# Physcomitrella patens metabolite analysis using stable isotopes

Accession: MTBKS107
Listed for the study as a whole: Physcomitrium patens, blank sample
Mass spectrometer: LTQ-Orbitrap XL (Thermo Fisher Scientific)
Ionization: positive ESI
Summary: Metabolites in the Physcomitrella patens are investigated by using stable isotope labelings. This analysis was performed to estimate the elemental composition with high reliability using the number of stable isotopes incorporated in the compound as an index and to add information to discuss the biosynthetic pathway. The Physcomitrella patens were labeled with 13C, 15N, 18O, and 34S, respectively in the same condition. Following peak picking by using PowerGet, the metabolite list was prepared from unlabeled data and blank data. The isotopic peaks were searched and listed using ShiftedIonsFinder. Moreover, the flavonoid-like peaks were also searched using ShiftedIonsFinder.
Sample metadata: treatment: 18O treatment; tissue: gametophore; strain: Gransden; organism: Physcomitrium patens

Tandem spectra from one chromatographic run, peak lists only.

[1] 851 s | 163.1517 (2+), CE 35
{"ms2": [[58.037,51],[58.999,82],[60.052,34],[133.622,12],[224.219,76],[238.207,84],[252.240,100],[253.266,15],[266.254,63],[267.256,24]]}

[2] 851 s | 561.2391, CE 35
{"ms2": [[431.947,11],[442.343,21],[446.029,11],[516.386,17],[517.284,11],[525.362,10],[541.203,14],[543.114,100],[544.195,10],[551.960,33]]}

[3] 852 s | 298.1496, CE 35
{"ms2": [[101.098,11],[118.949,80],[279.950,28],[280.775,100]]}

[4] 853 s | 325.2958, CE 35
{"ms2": [[196.184,24],[210.132,21],[266.206,100]]}

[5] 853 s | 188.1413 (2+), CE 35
{"ms2": [[58.004,26],[59.006,27],[107.055,100],[126.086,39],[210.178,78],[217.163,20],[232.200,47],[302.209,72],[316.244,34],[317.231,31]]}

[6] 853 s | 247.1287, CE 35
{"ms2": [[72.060,13],[118.122,100],[184.055,6],[229.099,10],[230.123,37]]}

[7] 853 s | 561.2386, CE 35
{"ms2": [[414.471,13],[424.488,19],[432.251,16],[442.086,38],[456.232,21],[525.357,37],[542.560,36],[543.267,100],[551.549,24],[552.372,11]]}

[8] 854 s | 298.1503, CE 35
{"ms2": [[101.040,19],[118.937,100],[250.270,5]]}

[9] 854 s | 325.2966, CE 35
{"ms2": [[196.223,18],[210.157,24],[266.163,100]]}

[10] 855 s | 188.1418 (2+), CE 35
{"ms2": [[58.050,25],[59.027,29],[107.039,100],[126.141,42],[210.224,76],[217.213,24],[232.230,46],[302.245,68],[316.205,39],[317.202,32]]}

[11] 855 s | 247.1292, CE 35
{"ms2": [[118.079,100],[184.178,5],[229.097,7],[230.179,37]]}

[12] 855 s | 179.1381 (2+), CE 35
{"ms2": [[72.015,34],[149.588,7],[155.114,36],[155.796,5],[170.705,74],[269.186,8],[270.211,10],[286.211,100],[287.256,11],[298.236,6]]}

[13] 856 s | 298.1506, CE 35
{"ms2": [[101.032,20],[119.022,100],[250.227,5],[279.317,7],[279.930,4]]}

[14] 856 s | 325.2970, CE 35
{"ms2": [[196.141,12],[210.194,24],[238.242,8],[266.227,100]]}

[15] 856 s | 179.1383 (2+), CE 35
{"ms2": [[72.066,33],[149.634,8],[155.149,32],[155.804,7],[170.723,84],[269.169,9],[270.241,10],[286.247,100],[287.298,12],[298.260,6]]}

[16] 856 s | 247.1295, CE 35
{"ms2": [[118.044,100],[184.097,7],[229.050,9],[230.098,35]]}

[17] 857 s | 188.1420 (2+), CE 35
{"ms2": [[58.057,21],[59.035,24],[107.055,100],[126.182,33],[210.167,84],[217.179,19],[232.175,44],[302.233,70],[316.291,29],[317.230,29]]}

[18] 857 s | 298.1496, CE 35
{"ms2": [[101.037,22],[119.007,100],[250.226,7],[279.140,4]]}

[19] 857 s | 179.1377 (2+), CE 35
{"ms2": [[72.028,15],[149.654,9],[155.215,14],[170.742,100],[269.213,11],[270.232,5],[286.251,47],[287.263,3]]}

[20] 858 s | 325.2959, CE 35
{"ms2": [[196.161,9],[210.195,19],[238.243,7],[266.241,100]]}

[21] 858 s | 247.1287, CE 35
{"ms2": [[72.070,12],[118.072,100],[184.063,6],[229.100,9],[230.102,36]]}

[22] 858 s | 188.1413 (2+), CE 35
{"ms2": [[58.034,27],[59.029,26],[107.033,100],[126.096,37],[210.167,78],[217.154,20],[232.226,44],[302.205,71],[316.245,41],[317.168,33]]}

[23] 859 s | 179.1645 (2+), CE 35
{"ms2": [[72.052,6],[149.749,10],[155.274,6],[170.780,100],[269.174,14],[270.309,4],[286.240,23],[287.235,4]]}

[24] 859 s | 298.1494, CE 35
{"ms2": [[101.046,23],[118.943,100],[152.163,6],[200.050,3],[228.183,3],[250.246,15]]}

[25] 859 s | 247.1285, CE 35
{"ms2": [[72.096,12],[118.039,100],[184.171,5],[229.082,8],[230.171,37]]}

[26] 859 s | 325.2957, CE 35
{"ms2": [[196.160,8],[210.202,17],[238.272,7],[266.196,100]]}

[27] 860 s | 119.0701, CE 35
{"ms2": [[73.100,7],[101.108,100]]}

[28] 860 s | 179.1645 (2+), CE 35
{"ms2": [[72.039,3],[149.724,11],[170.768,100],[269.111,13],[270.206,3],[286.282,14],[287.207,3]]}

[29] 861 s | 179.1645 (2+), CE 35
{"ms2": [[149.683,11],[170.758,100],[269.275,11],[286.258,13]]}

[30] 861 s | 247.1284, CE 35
{"ms2": [[118.019,100],[184.160,6],[229.133,8],[230.135,36]]}

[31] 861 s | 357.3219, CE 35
{"ms2": [[114.089,12],[182.218,4],[210.154,4],[212.145,4],[228.174,25],[241.201,43],[269.181,33],[270.261,8],[281.289,4],[298.265,100]]}

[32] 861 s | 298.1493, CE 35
{"ms2": [[101.124,22],[118.976,100],[152.032,20],[200.028,3],[228.166,5],[241.273,4],[250.221,19],[279.295,5]]}

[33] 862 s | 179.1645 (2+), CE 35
{"ms2": [[149.703,15],[170.811,100],[269.149,13],[286.229,16]]}

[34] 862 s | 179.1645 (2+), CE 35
{"ms2": [[149.738,9],[170.732,100],[269.105,10],[286.222,13]]}

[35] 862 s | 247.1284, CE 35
{"ms2": [[72.066,12],[118.031,100],[184.050,5],[229.265,10],[230.093,36]]}

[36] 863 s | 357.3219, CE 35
{"ms2": [[114.114,13],[210.064,5],[211.208,3],[212.232,4],[228.156,21],[241.278,63],[269.165,40],[281.336,4],[298.226,100]]}

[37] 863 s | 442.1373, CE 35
{"ms2": [[177.009,28],[194.076,100],[236.045,3],[388.108,12],[406.095,11],[424.115,34]]}

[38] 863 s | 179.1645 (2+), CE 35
{"ms2": [[149.709,13],[170.763,100],[269.205,15],[270.229,4],[286.234,14],[287.289,4]]}

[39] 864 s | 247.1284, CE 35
{"ms2": [[72.069,12],[118.081,100],[184.150,6],[229.138,8],[230.108,36]]}

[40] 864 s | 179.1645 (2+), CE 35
{"ms2": [[149.748,11],[170.750,100],[269.145,11],[286.197,15]]}

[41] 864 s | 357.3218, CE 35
{"ms2": [[210.129,3],[212.226,3],[228.241,27],[241.225,80],[269.194,49],[281.298,5],[298.349,100]]}

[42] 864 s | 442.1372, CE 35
{"ms2": [[177.143,26],[194.069,100],[388.126,11],[406.055,12],[424.076,29]]}

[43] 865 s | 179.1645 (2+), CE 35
{"ms2": [[149.733,10],[170.794,100],[269.169,14],[286.250,16]]}

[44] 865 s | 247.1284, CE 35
{"ms2": [[72.037,12],[118.068,100],[184.198,6],[229.213,10],[230.105,34]]}

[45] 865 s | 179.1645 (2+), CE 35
{"ms2": [[149.751,11],[170.752,100],[269.173,11],[286.278,12]]}

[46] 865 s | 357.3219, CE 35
{"ms2": [[114.073,19],[209.917,4],[227.199,4],[228.246,28],[241.230,96],[269.139,53],[270.250,5],[281.233,7],[298.265,100]]}

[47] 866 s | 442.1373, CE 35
{"ms2": [[177.051,28],[194.046,100],[388.135,11],[406.100,14],[424.061,32]]}

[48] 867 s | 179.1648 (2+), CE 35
{"ms2": [[149.704,11],[170.759,100],[269.155,14],[286.242,14]]}

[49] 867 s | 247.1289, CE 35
{"ms2": [[72.051,12],[118.005,100],[184.169,6],[229.116,9],[230.194,36]]}

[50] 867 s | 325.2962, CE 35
{"ms2": [[210.221,29],[238.305,8],[266.161,100]]}

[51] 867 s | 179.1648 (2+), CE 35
{"ms2": [[149.709,11],[170.773,100],[269.165,12],[286.226,14]]}

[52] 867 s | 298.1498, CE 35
{"ms2": [[101.012,24],[119.007,100],[250.214,5]]}

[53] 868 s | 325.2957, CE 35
{"ms2": [[210.184,36],[238.292,9],[266.201,100],[267.292,15]]}

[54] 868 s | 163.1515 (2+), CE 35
{"ms2": [[58.009,41],[59.013,65],[60.024,21],[182.219,11],[224.227,68],[225.276,12],[252.232,100],[253.253,22],[266.264,35],[267.270,19]]}

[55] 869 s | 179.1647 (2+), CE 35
{"ms2": [[72.028,4],[149.639,9],[170.719,100],[241.361,3],[269.135,12],[286.246,15]]}

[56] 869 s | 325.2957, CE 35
{"ms2": [[210.179,15],[211.214,24],[239.275,8],[266.228,21],[267.203,100]]}

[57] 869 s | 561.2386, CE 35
{"ms2": [[279.302,19],[280.184,60],[280.980,67],[325.077,19],[380.219,24],[380.827,54],[397.876,20],[398.822,100],[525.212,11],[543.204,80]]}

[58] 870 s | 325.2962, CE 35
{"ms2": [[210.177,36],[211.320,4],[238.306,11],[266.257,100],[267.375,14]]}

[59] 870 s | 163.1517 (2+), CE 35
{"ms2": [[58.017,39],[59.028,65],[60.051,25],[182.251,9],[224.214,75],[225.197,9],[252.194,100],[253.283,17],[266.215,37],[267.208,18]]}

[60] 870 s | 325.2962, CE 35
{"ms2": [[211.228,23],[266.249,23],[267.252,100]]}

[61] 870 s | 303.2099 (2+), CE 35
{"ms2": [[163.341,100]]}

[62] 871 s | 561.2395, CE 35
{"ms2": [[279.243,11],[280.810,100],[379.891,13],[398.180,41],[398.935,44],[441.977,20],[442.740,99],[525.386,8],[542.383,10],[543.262,54]]}

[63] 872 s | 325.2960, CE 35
{"ms2": [[210.196,31],[211.171,3],[266.223,100],[267.226,15]]}

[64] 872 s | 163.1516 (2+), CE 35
{"ms2": [[58.035,40],[59.004,64],[60.023,21],[133.701,7],[224.202,74],[225.301,9],[252.230,100],[253.297,13],[266.241,34],[267.150,21]]}

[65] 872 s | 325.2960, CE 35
{"ms2": [[210.194,13],[211.206,25],[239.197,9],[266.261,22],[267.274,100]]}

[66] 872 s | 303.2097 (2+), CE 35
{"ms2": [[163.328,100]]}

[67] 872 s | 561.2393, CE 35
{"ms2": [[280.130,14],[280.822,61],[379.941,23],[398.122,36],[398.848,63],[432.214,12],[441.955,24],[442.688,100],[517.375,11],[543.041,56]]}

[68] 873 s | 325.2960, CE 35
{"ms2": [[210.187,33],[238.236,9],[266.229,100],[267.206,16]]}

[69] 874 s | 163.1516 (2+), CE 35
{"ms2": [[58.026,44],[59.029,69],[60.142,23],[182.248,9],[224.200,72],[225.252,10],[252.268,100],[253.375,13],[266.284,43],[267.238,14]]}

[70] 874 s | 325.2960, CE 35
{"ms2": [[210.220,15],[211.156,23],[266.253,22],[267.222,100]]}

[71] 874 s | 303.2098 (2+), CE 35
{"ms2": [[163.256,100]]}

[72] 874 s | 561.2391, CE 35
{"ms2": [[280.055,24],[280.729,71],[379.820,30],[380.704,60],[398.022,38],[398.698,62],[441.849,34],[442.709,100],[542.206,33],[543.183,67]]}

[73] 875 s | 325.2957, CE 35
{"ms2": [[210.210,34],[238.273,9],[266.267,100],[267.257,13]]}

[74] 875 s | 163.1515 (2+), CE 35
{"ms2": [[57.970,40],[59.005,64],[60.094,22],[182.303,8],[224.164,72],[225.311,12],[252.290,100],[253.305,12],[266.189,37],[267.199,19]]}

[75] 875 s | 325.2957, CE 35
{"ms2": [[210.238,16],[211.204,22],[266.260,20],[267.226,100]]}

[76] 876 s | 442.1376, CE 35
{"ms2": [[177.035,30],[194.067,100],[388.109,13],[406.090,14],[424.057,31]]}

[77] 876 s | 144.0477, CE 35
{"ms2": [[84.100,5],[99.076,3],[101.978,7],[113.002,10],[114.104,10],[126.102,100]]}

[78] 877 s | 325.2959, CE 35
{"ms2": [[210.155,34],[238.299,9],[266.207,100],[267.260,15]]}

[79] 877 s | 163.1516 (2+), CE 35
{"ms2": [[57.998,34],[59.024,63],[60.015,25],[182.125,10],[224.181,65],[225.271,8],[252.222,100],[253.203,24],[266.222,33],[267.119,18]]}

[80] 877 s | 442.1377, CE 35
{"ms2": [[176.993,29],[194.060,100],[388.101,11],[406.074,13],[424.101,30]]}

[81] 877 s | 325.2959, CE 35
{"ms2": [[210.236,16],[211.249,26],[267.233,100]]}

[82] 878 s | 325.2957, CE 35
{"ms2": [[210.178,33],[211.182,3],[238.235,8],[266.185,100],[267.305,15]]}

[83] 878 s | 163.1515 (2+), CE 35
{"ms2": [[58.029,46],[59.005,70],[60.052,23],[182.197,11],[224.205,88],[225.210,13],[252.198,100],[253.228,19],[266.192,38],[267.191,25]]}

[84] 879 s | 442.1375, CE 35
{"ms2": [[176.977,32],[194.092,100],[236.067,3],[388.110,13],[406.073,13],[424.090,27]]}

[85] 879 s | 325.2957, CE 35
{"ms2": [[210.215,15],[267.239,100]]}

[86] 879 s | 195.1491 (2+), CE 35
{"ms2": [[58.019,16],[59.039,15],[107.020,59],[126.128,22],[224.220,51],[232.236,13],[302.199,100],[303.225,21],[330.262,46],[331.175,13]]}

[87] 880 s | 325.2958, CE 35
{"ms2": [[210.209,36],[238.245,10],[266.221,100],[267.195,16]]}

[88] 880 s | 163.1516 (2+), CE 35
{"ms2": [[58.076,39],[59.006,60],[60.005,21],[182.214,9],[224.218,68],[225.168,10],[252.204,100],[253.237,18],[266.255,37],[267.231,20]]}

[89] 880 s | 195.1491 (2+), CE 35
{"ms2": [[58.030,16],[59.030,18],[107.038,66],[126.076,22],[224.264,56],[232.169,14],[302.226,100],[303.187,18],[330.239,45],[331.230,15]]}

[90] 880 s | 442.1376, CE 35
{"ms2": [[177.097,31],[194.109,100],[356.107,3],[388.139,12],[406.092,12],[424.096,29]]}

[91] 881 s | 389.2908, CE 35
{"ms2": [[260.152,60],[302.240,13],[330.214,100]]}

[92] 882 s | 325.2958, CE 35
{"ms2": [[210.188,35],[238.235,10],[266.270,100]]}

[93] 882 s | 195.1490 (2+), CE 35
{"ms2": [[58.048,15],[59.066,14],[107.081,56],[126.123,20],[224.250,49],[232.247,13],[302.273,100],[303.310,18],[330.246,43],[331.239,14]]}

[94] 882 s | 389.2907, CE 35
{"ms2": [[260.183,59],[302.277,13],[330.218,100]]}

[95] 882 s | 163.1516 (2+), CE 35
{"ms2": [[58.013,42],[59.007,67],[60.046,20],[182.259,9],[224.180,74],[225.173,9],[252.235,100],[253.208,16],[266.199,34],[267.180,17]]}

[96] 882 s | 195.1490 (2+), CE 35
{"ms2": [[106.993,58],[108.047,25],[126.083,23],[224.218,37],[225.203,40],[302.227,27],[303.200,100],[304.263,38],[331.257,49],[332.297,25]]}

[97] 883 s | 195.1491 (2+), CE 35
{"ms2": [[58.031,14],[59.033,15],[60.021,18],[107.073,59],[126.050,24],[224.255,52],[302.230,100],[303.253,23],[330.216,42],[331.246,14]]}

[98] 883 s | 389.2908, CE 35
{"ms2": [[260.212,57],[302.301,13],[330.238,100]]}

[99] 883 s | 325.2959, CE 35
{"ms2": [[210.170,29],[238.289,8],[266.162,100]]}

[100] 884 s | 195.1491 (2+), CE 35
{"ms2": [[59.028,22],[107.003,49],[108.000,25],[224.192,40],[225.163,33],[302.283,31],[303.257,100],[304.223,46],[331.245,56],[332.253,30]]}
